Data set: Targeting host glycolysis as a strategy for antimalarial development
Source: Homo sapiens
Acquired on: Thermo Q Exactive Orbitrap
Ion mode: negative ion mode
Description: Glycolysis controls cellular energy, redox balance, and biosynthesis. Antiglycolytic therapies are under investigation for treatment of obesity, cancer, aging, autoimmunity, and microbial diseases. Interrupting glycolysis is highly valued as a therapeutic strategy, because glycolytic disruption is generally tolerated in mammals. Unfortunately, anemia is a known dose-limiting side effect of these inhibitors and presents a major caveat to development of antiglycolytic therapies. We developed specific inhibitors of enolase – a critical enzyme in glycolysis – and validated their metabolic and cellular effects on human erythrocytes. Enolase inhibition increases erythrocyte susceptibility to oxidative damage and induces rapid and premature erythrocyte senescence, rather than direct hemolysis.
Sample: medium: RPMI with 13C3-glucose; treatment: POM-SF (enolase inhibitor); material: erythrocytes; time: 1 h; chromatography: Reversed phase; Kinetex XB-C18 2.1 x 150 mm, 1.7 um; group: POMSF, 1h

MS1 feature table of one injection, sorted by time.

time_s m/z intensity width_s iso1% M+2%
23 88.010 6.5e3 5 - -
24 163.050 7.6e3 7 - -
25 188.971 8.3e3 42 - -
25 195.076 8.3e3 21 - -
25 188.030 6.5e3 9 - -
25 108.055 6.0e3 6 - -
26 125.927 7.4e3 3 - -
26 168.065 7.2e3 10 - -
26 505.988 8.2e3 9 - -
26 168.077 8.1e3 41 - -
26 175.995 8.0e3 15 - -
26 116.931 8.0e3 7 - -
26 118.049 7.5e3 26 - -
26 89.924 7.4e3 13 - -
26 238.119 7.3e3 7 - -
26 393.962 6.6e3 11 - -
27 178.050 7.8e3 23 - -
27 124.002 6.9e3 4 - -
29 115.030 8.2e3 6 - -
29 77.011 7.0e3 7 - -
29 180.065 6.5e3 13 - -
29 149.023 6.3e3 6 - -
30 186.051 7.2e3 19 - -
31 169.122 7.7e3 13 - -
31 131.089 7.7e3 9 - -
32 143.008 8.2e3 14 - -
32 167.081 7.6e3 9 - -
32 100.022 6.9e3 6 - -
32 171.065 6.9e3 16 - -
33 434.266 8.4e3 13 - -
33 193.061 7.5e3 14 - -
34 187.071 7.9e3 37 - -
34 102.062 7.5e3 5 - -
34 115.001 6.9e3 19 - -
34 148.024 6.7e3 10 - -
34 179.081 5.7e3 6 - -
35 267.065 7.5e3 13 - -
35 77.012 5.9e3 4 - -
36 260.104 7.6e3 17 - -
36 142.086 6.5e3 9 - -
36 205.072 6.0e3 8 - -
37 175.050 5.9e3 8 - -
37 200.173 8.1e3 29 - -
38 61.988 6.9e3 6 - -
38 165.029 6.6e3 9 - -
39 163.050 6.4e3 14 - -
40 115.030 8.2e3 28 - -
40 167.056 8.1e3 33 - -
41 173.056 7.9e3 5 - -
41 197.092 7.8e3 27 - -
41 73.039 7.8e3 6 - -
41 370.922 7.8e3 20 - -
41 157.097 5.8e3 12 - -
42 237.973 8.4e3 11 - -
42 143.008 7.4e3 13 - -
42 113.053 7.3e3 19 - -
43 141.010 6.5e3 7 - -
44 123.038 6.8e3 13 - -
45 193.061 7.3e3 16 - -
45 103.029 7.2e3 11 - -
45 108.055 6.8e3 7 - -
45 162.102 7.7e3 6 - -
45 77.011 6.9e3 8 - -
45 138.038 6.8e3 7 - -
45 223.028 6.3e3 6 - -
46 151.061 7.5e3 18 - -
46 264.160 6.7e3 14 - -
46 213.149 6.6e3 9 - -
46 191.073 5.8e3 5 - -
47 98.042 8.4e3 33 - -
47 88.010 6.2e3 18 - -
47 118.968 6.1e3 4 - -
48 102.062 7.9e3 10 - -
48 164.070 7.1e3 9 - -
48 235.961 7.0e3 15 - -
48 183.040 6.8e3 6 - -
48 208.072 6.6e3 15 - -
48 178.050 6.3e3 18 - -
48 209.067 5.8e3 7 - -
49 175.995 7.4e3 15 - -
49 168.065 6.2e3 5 - -
49 123.030 6.2e3 6 - -
49 101.006 5.9e3 5 - -
51 106.917 8.0e3 23 - -
51 185.056 7.3e3 17 - -
51 75.035 6.6e3 17 - -
51 124.002 5.9e3 10 - -
52 118.049 7.0e3 17 - -
52 165.029 6.3e3 13 - -
53 208.061 8.0e3 15 - -
54 142.086 6.4e3 9 - -
54 115.001 6.4e3 15 - -
55 80.000 8.1e3 7 - -
55 195.076 7.1e3 9 - -
55 151.014 6.0e3 11 - -
56 118.968 6.6e3 9 - -
56 260.104 6.2e3 13 - -
56 217.853 5.2e3 9 - -
56 370.922 8.4e3 13 - -
56 328.058 8.3e3 6 - -
56 123.044 7.7e3 9 - -
56 192.077 7.3e3 9 - -
56 167.056 7.3e3 9 - -
56 190.985 6.9e3 9 - -
56 184.035 6.9e3 13 - -
56 101.005 6.2e3 10 - -
57 338.060 7.6e3 7 - -
57 125.927 7.6e3 30 - -
57 173.056 7.5e3 9 - -
57 61.988 7.4e3 7 - -
57 149.023 6.7e3 12 - -
58 160.060 6.4e3 13 - -
58 143.008 6.0e3 10 - -
58 183.004 5.7e3 6 - -
59 164.070 6.4e3 7 - -
59 168.065 6.4e3 9 - -
60 164.034 8.1e3 9 - -
60 157.097 7.5e3 9 - -
61 197.092 8.3e3 13 - -
61 97.028 8.2e3 9 - -
63 154.995 6.0e3 4 - -
64 172.957 7.9e3 28 - -
96 332.953 8.2e3 17 - -
98 116.042 8.4e3 16 - -
98 88.047 7.5e3 8 - -
100 172.097 8.3e3 4 - -
100 176.983 7.4e3 8 - -
101 187.071 7.4e3 10 - -
101 151.061 7.2e3 5 - -
102 250.145 7.9e3 7 - -
104 197.092 7.5e3 13 - -
105 157.011 8.2e3 14 - -
106 98.042 7.3e3 8 - -
106 147.044 7.0e3 6 - -
106 212.927 6.3e3 10 - -
106 88.010 7.2e3 6 - -
107 151.951 7.8e3 19 - -
107 157.097 5.7e3 7 - -
108 185.081 8.0e3 10 - -
108 80.000 6.7e3 7 - -
108 142.086 6.2e3 7 - -
109 167.056 7.2e3 10 - -
109 113.053 5.9e3 6 - -
112 173.081 8.3e3 5 - -
112 241.074 7.4e3 27 - -
113 173.117 8.2e3 30 - -
113 160.014 7.9e3 6 - -
113 187.097 7.7e3 26 - -
113 123.044 7.4e3 10 - -
114 211.133 7.0e3 9 - -
114 94.039 6.6e3 13 - -
115 250.145 8.1e3 9 - -
115 187.071 7.1e3 12 - -
116 118.968 8.4e3 19 - -
116 159.047 7.9e3 51 - -
117 169.122 8.1e3 14 - -
117 130.094 7.5e3 7 - -
117 109.022 7.1e3 6 - -
117 161.063 6.9e3 6 - -
119 138.038 7.7e3 15 - -
119 127.997 7.0e3 6 - -
119 152.070 6.9e3 14 - -
122 87.035 7.2e3 12 - -
122 195.077 7.1e3 12 - -
122 186.051 5.7e3 8 - -
123 129.065 7.6e3 4 - -
123 121.050 6.9e3 7 - -
123 80.000 5.9e3 7 - -
124 185.056 8.3e3 23 - -
124 203.029 6.1e3 5 - -
125 142.013 8.0e3 5 - -
125 164.034 7.2e3 13 - -
125 151.061 6.8e3 6 - -
126 119.008 7.9e3 24 - -
126 170.027 7.6e3 5 - -
126 167.056 7.0e3 13 - -
126 177.058 6.9e3 6 - -
126 74.031 6.4e3 5 - -
126 212.926 7.2e3 5 - -
126 213.149 7.1e3 7 - -
128 162.102 7.5e3 7 - -
128 193.061 5.7e3 10 - -
129 211.133 7.1e3 10 - -
129 173.056 5.8e3 6 - -
130 173.081 8.4e3 20 - -
130 194.946 7.5e3 13 - -
131 204.025 7.9e3 9 - -
131 115.021 7.6e3 10 - -
131 168.029 7.2e3 6 - -
131 157.097 6.0e3 10 - -
133 75.035 7.8e3 7 - -
134 205.072 7.8e3 7 - -
134 223.028 7.4e3 10 - -
134 164.034 7.1e3 10 - -
135 106.917 8.0e3 14 - -
135 250.145 7.3e3 11 - -
135 187.096 8.0e3 34 - -
135 129.065 7.7e3 25 - -
135 198.051 7.6e3 26 - -
135 215.041 7.4e3 11 - -
